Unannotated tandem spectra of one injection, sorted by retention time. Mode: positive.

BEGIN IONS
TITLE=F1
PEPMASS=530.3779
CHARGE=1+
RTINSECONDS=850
132.0664 84
184.0370 21
259.1451 16
387.2129 14
388.2741 10
389.2386 100
459.4566 16
460.3015 7
474.3120 8
484.2873 8
486.2926 6
494.3407 7
495.3022 17
500.7521 34
512.2975 66
513.2645 51
521.4353 34
522.3575 13
END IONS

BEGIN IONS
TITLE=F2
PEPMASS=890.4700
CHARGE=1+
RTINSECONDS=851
420.2440 6
421.2861 4
493.2202 40
494.2288 85
495.2812 55
570.2999 5
571.3051 5
704.3971 20
705.3822 59
737.5265 4
738.3835 16
739.3113 29
778.4060 15
779.3958 100
803.5853 6
855.4708 26
872.4996 19
873.4442 33
END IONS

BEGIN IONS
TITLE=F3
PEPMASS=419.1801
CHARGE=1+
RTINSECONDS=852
135.0259 44
159.0441 6
265.1727 10
267.1192 9
288.2222 7
317.1504 13
345.1953 25
348.2182 13
349.2262 39
363.1428 37
373.2203 10
375.2678 11
383.1853 51
391.2568 7
400.2582 8
401.2271 70
402.3227 10
419.1766 100
END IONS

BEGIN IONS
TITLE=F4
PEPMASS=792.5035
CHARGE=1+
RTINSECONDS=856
184.0115 6
607.5472 11
651.5468 23
749.4801 100
END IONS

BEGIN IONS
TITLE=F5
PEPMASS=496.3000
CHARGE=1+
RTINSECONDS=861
184.0255 100
185.0335 20
186.0294 13
478.3270 53
END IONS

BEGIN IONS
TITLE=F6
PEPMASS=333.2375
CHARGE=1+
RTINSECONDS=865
151.0748 5
233.1209 27
249.1626 7
263.1404 100
270.2473 7
275.1458 7
277.1043 15
287.1992 10
289.1701 4
291.1937 5
297.1801 7
303.2285 13
305.1729 9
314.2642 20
315.1953 71
316.1380 5
333.2397 41
END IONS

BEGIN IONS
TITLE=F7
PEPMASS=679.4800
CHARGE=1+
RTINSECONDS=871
619.4376 16
661.5391 33
662.4246 100
END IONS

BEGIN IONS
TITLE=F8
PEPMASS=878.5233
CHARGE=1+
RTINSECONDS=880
229.1324 10
270.9959 100
385.2783 25
403.2394 8
457.3307 7
499.1473 20
516.3091 15
517.3993 6
571.3868 6
613.1985 10
742.6340 9
787.4172 6
801.5145 18
815.3927 14
842.9405 25
843.5697 85
860.5058 27
861.5673 52
END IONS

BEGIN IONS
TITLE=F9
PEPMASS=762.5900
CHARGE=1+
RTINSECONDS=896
183.9927 17
184.9850 4
577.5008 10
727.3671 100
727.9817 4
END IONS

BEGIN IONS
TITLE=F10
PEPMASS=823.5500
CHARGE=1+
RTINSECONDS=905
235.0450 4
291.1899 5
763.5151 100
806.5215 54
807.4975 11
END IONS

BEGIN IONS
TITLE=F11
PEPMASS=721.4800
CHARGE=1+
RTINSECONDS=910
121.0640 16
131.0696 4
133.0851 41
135.0798 5
147.0795 11
149.0954 6
165.0902 8
177.1109 5
184.0723 100
185.0762 14
247.2043 28
291.2304 22
END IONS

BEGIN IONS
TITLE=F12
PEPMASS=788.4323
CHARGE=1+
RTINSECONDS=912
183.9901 38
393.1816 4
419.1754 10
603.5233 17
677.3524 36
753.3519 100
END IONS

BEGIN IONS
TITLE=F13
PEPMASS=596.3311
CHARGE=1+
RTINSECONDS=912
184.0724 100
END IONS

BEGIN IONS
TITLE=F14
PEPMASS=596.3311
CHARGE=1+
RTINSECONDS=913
184.0289 100
END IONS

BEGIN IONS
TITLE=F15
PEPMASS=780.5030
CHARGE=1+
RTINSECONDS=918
235.0476 19
247.1270 6
279.0605 7
291.1775 23
323.0979 5
335.1902 12
637.3188 6
719.5105 4
720.4781 36
762.6172 5
763.4852 100
END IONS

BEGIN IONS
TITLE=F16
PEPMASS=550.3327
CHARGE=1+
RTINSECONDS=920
265.1364 17
409.2112 4
491.2441 12
506.2767 8
507.2262 52
532.3973 17
533.3568 100
541.5482 40
END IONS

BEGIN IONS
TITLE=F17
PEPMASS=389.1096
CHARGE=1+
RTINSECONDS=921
221.0786 8
297.0316 22
315.1508 17
317.1859 9
319.1551 8
329.2077 12
332.2110 10
333.1056 57
342.2251 11
343.1509 18
345.2015 9
351.1558 40
352.1725 22
353.1797 61
361.1549 18
370.2251 22
371.1962 100
372.1764 16
END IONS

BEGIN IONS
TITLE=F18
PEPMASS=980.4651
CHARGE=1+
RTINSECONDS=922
227.0624 16
325.2271 4
493.2749 100
511.2112 28
577.5754 4
737.2713 5
777.4278 86
795.4706 60
945.6214 7
962.5238 16
963.5361 11
END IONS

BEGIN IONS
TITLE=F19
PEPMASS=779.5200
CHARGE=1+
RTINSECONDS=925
235.0598 10
279.0851 5
291.1466 13
335.1650 8
637.2699 5
716.4004 5
719.4543 100
761.7806 7
762.4850 73
763.4691 26
END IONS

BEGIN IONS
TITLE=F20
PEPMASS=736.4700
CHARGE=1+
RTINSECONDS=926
235.0534 8
291.1947 12
335.2090 6
675.4919 4
676.4862 40
719.4822 100
END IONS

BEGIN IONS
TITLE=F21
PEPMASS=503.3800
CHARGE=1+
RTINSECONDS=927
362.2679 4
443.2657 4
485.3758 24
486.3471 100
END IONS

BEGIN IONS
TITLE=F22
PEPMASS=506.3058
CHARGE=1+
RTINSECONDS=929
265.1393 6
407.1030 3
488.4296 8
489.3217 74
506.3078 100
END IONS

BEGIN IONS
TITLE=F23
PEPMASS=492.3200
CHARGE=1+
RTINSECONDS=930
363.2489 5
421.2807 15
422.2653 12
436.2644 6
456.2830 6
474.2613 15
475.2750 100
483.7247 12
END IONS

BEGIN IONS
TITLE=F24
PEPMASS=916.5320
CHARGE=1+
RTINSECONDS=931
195.0078 5
235.0854 7
239.0271 11
247.1624 13
255.0982 5
283.0535 48
291.2057 46
299.2057 7
317.2239 8
327.0657 18
335.2241 23
343.2553 6
371.1113 7
415.2065 5
459.1359 6
773.3576 12
898.6009 7
899.5411 100
END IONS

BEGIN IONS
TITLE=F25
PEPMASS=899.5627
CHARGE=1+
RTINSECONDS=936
296.2160 18
340.1617 20
440.3172 18
471.3356 17
484.3528 28
515.3348 20
528.3801 40
572.4251 42
616.4307 29
660.4420 43
704.5011 17
748.5424 100
751.4317 19
764.5251 22
765.4885 22
792.5579 21
808.5648 57
882.5245 18
END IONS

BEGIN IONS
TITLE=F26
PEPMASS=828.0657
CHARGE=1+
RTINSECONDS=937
283.0240 5
291.1703 7
339.9564 40
453.9915 100
628.6270 9
811.0352 64
END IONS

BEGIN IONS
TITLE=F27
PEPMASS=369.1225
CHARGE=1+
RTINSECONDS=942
119.1515 15
167.0330 11
270.9405 5
287.2095 4
295.2976 6
297.1305 9
298.1172 36
299.1057 100
312.2859 4
313.1270 71
327.1301 13
331.2071 16
332.1598 10
333.2275 10
341.2646 12
350.2335 8
351.2024 47
352.3060 4
END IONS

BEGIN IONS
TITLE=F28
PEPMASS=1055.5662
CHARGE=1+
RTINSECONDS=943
361.2050 26
413.2386 45
502.2578 66
554.2675 100
END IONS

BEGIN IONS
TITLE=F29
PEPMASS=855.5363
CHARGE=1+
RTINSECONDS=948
296.1665 26
340.1786 22
384.2305 18
440.3050 21
471.3079 22
484.3406 39
528.3765 48
572.4118 33
616.4254 39
660.4675 19
676.4540 16
704.4907 100
707.4308 20
720.4855 23
721.4383 22
748.5216 20
764.5217 57
838.4659 25
END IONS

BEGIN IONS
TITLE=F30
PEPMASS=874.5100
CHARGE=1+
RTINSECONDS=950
196.9810 8
235.0591 8
241.0557 8
247.1373 11
282.9720 11
284.0411 6
285.0279 39
289.2574 7
291.1653 45
292.1735 9
317.1854 6
329.0618 14
335.2043 24
373.1487 6
689.6223 18
731.3441 13
856.5078 13
857.4697 100
END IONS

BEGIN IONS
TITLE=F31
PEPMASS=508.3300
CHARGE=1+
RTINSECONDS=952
184.0420 96
490.3378 100
491.3037 13
END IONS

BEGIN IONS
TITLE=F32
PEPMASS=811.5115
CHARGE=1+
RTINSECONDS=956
296.1593 35
340.1859 28
384.2425 17
428.2716 19
440.3185 26
471.3245 24
484.3531 56
515.3770 24
528.3701 42
572.4042 46
616.4452 19
660.4562 100
676.4756 21
677.3986 23
704.4882 22
720.5020 55
748.4952 15
794.5156 23
END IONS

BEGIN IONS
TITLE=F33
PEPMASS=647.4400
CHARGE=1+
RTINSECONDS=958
235.0517 6
291.1741 9
335.1907 5
505.2356 7
587.3887 56
630.4235 100
631.3844 35
END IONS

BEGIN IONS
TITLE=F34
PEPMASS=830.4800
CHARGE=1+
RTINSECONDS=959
235.0694 11
241.0358 10
247.1556 22
283.0372 32
284.0542 16
285.0483 49
291.1876 72
292.1846 28
299.1208 10
317.2041 11
327.0710 11
329.0880 17
335.2132 43
336.2226 16
686.3416 10
687.3419 19
812.5067 83
813.4717 100
END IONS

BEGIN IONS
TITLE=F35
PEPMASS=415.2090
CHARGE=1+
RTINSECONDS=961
119.0513 100
127.0212 8
133.0602 6
277.1000 8
295.1022 28
397.2489 4
398.2973 13
END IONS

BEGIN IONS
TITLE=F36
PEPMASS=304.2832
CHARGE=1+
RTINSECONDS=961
91.0539 8
118.0857 3
122.0806 19
212.2362 12
256.2622 43
286.2728 4
304.2804 100
END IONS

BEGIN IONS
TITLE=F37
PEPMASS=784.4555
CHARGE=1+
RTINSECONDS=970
194.9824 13
235.0705 10
238.9792 13
247.1561 19
255.1055 7
273.2255 6
279.1029 7
283.0190 70
291.1862 75
299.1494 7
317.2032 10
327.0548 24
335.2163 41
371.0800 10
415.1036 8
459.1593 6
641.2588 32
767.4166 100
END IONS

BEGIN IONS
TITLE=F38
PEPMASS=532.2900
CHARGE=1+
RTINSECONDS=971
389.2975 28
390.2665 81
391.2533 100
486.3466 6
END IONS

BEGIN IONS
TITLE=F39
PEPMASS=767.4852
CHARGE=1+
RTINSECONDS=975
296.1668 48
340.2038 33
384.2484 23
427.3118 22
440.3345 50
471.3258 36
484.3490 47
515.2898 25
528.3868 57
559.3230 20
572.3942 22
616.4424 100
632.4399 18
633.3716 28
660.4817 22
676.4763 58
704.4526 19
750.4762 24
END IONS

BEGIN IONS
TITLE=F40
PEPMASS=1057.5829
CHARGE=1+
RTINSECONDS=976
387.2384 57
389.2242 12
528.2732 100
529.3824 6
530.2852 36
END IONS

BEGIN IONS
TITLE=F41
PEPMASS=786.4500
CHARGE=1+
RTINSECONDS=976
184.0041 36
196.9717 9
235.0542 9
240.9892 10
247.1392 16
283.0203 10
284.0417 7
285.0110 46
291.1460 60
292.2458 11
299.1187 7
317.2332 7
329.0345 17
335.1700 34
373.1623 6
643.2720 23
768.5453 17
769.4225 100
END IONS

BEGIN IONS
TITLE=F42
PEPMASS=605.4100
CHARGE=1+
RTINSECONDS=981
235.0780 10
236.0753 5
279.1035 4
291.2193 7
292.2174 10
335.2392 5
336.2460 8
461.2446 8
462.2408 16
587.3959 8
588.4057 100
589.0511 5
END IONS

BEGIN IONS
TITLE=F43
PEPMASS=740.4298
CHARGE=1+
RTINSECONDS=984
150.9583 13
194.9939 11
209.0475 7
235.0626 7
238.9829 11
247.1435 17
255.0973 6
283.0258 58
291.1801 70
299.1492 6
317.1947 9
327.0729 22
335.2193 38
371.1142 9
415.1103 7
597.2590 39
723.4086 100
740.4269 6
END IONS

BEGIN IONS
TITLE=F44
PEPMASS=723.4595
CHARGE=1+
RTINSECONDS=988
239.1140 21
252.1268 22
296.1533 55
340.2024 42
384.2373 22
427.2980 27
428.2584 23
440.3071 50
471.3133 42
484.3552 55
515.3745 32
528.3940 23
572.3950 100
589.3452 23
616.4385 21
632.4432 51
660.4257 27
706.4592 45
END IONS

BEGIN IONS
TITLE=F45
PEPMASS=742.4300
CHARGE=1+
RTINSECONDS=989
152.9506 15
197.0859 9
235.0372 6
240.9990 9
247.1290 16
283.0353 6
285.0398 49
291.1966 72
292.2647 8
293.2374 6
299.1945 6
329.0869 19
335.2065 34
373.1079 8
599.2670 37
724.6785 6
725.4161 100
742.4394 6
END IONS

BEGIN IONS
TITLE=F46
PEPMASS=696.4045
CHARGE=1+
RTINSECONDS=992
150.9327 29
165.0042 8
194.9684 11
209.0296 9
235.0337 8
238.9938 11
247.1250 13
253.1376 6
255.0787 7
283.0063 57
291.1633 69
317.1693 6
327.0394 24
335.1921 34
371.0522 9
553.1968 70
678.5115 8
679.3776 100
END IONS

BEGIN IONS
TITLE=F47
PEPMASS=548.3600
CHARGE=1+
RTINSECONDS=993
184.0023 82
184.9917 28
185.9910 17
443.2119 11
461.2041 10
505.2743 9
530.3210 100
531.3615 69
END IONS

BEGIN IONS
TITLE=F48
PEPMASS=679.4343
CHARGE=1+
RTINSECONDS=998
239.0922 15
252.1268 12
296.1554 35
340.1914 22
384.2136 16
396.2459 13
427.3039 20
440.2987 36
471.3390 24
484.3577 12
515.3243 24
528.3740 61
531.3067 31
572.4033 11
588.4049 24
603.3591 11
616.4379 12
662.4451 100
END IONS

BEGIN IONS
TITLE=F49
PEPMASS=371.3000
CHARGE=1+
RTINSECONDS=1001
121.0641 28
122.0676 28
149.0953 15
165.0898 59
166.0927 18
227.1272 32
228.1293 38
233.1490 17
255.1353 24
259.0958 30
297.1634 37
297.1885 25
314.1747 25
315.1769 100
320.3358 16
325.2159 18
329.2113 46
353.2415 69
END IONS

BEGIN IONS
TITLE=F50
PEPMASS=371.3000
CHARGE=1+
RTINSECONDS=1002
227.0725 34
228.0636 42
353.3422 12
354.2176 100
END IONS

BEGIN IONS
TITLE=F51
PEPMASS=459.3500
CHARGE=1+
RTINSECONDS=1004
121.0642 71
122.0675 34
133.0851 100
134.0885 25
135.0793 15
165.0900 69
166.0935 41
199.1321 20
209.1161 21
210.1191 24
226.1788 58
248.2076 25
291.2294 16
292.2335 40
315.1784 38
316.1823 68
403.2021 53
459.3474 24
END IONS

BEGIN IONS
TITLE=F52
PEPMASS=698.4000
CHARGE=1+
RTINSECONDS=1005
152.9436 29
165.0252 7
196.9821 8
209.0370 7
235.0913 6
241.0197 9
247.1672 13
255.1115 6
283.0362 6
285.0330 46
291.1838 59
292.1934 7
317.2069 6
329.0630 16
335.2046 34
373.0954 8
555.2405 57
681.3621 100
END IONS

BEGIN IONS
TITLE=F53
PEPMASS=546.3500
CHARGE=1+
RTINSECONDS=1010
184.0516 39
528.3655 40
529.3514 100
END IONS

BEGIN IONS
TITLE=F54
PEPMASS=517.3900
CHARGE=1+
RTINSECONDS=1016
373.1556 10
374.1315 6
499.3653 26
500.3533 100
END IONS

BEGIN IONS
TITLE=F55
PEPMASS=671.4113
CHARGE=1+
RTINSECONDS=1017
259.2202 10
340.3273 9
377.1560 10
395.2014 12
449.2773 15
461.4119 18
565.4880 10
597.1810 7
599.3997 7
601.3774 12
615.3017 55
625.3747 9
633.4070 45
635.4137 84
641.3179 15
653.3273 100
654.1410 48
655.0120 9
END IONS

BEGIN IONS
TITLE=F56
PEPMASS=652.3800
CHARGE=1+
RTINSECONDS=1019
150.9423 40
165.0205 10
183.9959 11
194.9798 11
209.0251 16
233.0944 7
238.9789 12
247.1290 11
253.0770 7
259.1152 15
283.0170 47
291.1617 54
327.0318 20
335.1936 38
509.1864 100
597.3002 12
634.4774 12
635.3430 80
END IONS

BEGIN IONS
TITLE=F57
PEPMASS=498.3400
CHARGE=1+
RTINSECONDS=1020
184.0378 92
185.0138 39
186.0158 24
441.1829 6
478.3395 4
479.3396 46
480.3380 100
498.3390 7
END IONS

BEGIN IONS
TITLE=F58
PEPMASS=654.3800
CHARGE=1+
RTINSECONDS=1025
150.9375 18
152.9277 35
209.0280 18
233.0898 14
259.1132 19
283.0171 16
285.0130 47
291.1732 60
292.1481 17
329.0534 20
335.1892 41
510.2069 34
511.1831 100
518.3042 40
597.3353 26
598.3304 25
636.3545 43
637.3257 93
END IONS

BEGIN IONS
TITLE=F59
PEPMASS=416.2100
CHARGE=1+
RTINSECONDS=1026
119.0624 100
120.0497 61
127.0147 8
133.0500 5
234.1108 5
277.1011 5
278.0856 6
295.0852 16
296.1074 28
398.2628 23
399.2598 9
END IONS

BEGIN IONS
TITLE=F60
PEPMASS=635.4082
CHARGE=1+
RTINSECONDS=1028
239.1162 21
252.1486 22
296.1730 52
310.1888 19
340.2103 43
383.2811 19
396.2943 29
427.2982 30
441.3305 40
471.3135 70
484.3586 100
501.3036 19
528.4291 18
544.4103 32
559.3892 31
572.3704 30
617.4084 33
618.4178 59
END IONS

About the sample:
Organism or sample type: Homo sapiens
MS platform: LTQ Orbitrap Velos
Preparation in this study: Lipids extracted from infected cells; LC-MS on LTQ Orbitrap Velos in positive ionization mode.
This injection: treatment: icSARS-CoV delta ORF6 mutant infection; dose: MOI 5; strain: 2B4; time: 0 h post-infection; method: lipidomics, positive ionization, LTQ Orbitrap Velos; material: cells
Study: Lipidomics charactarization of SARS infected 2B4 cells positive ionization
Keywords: proteomics
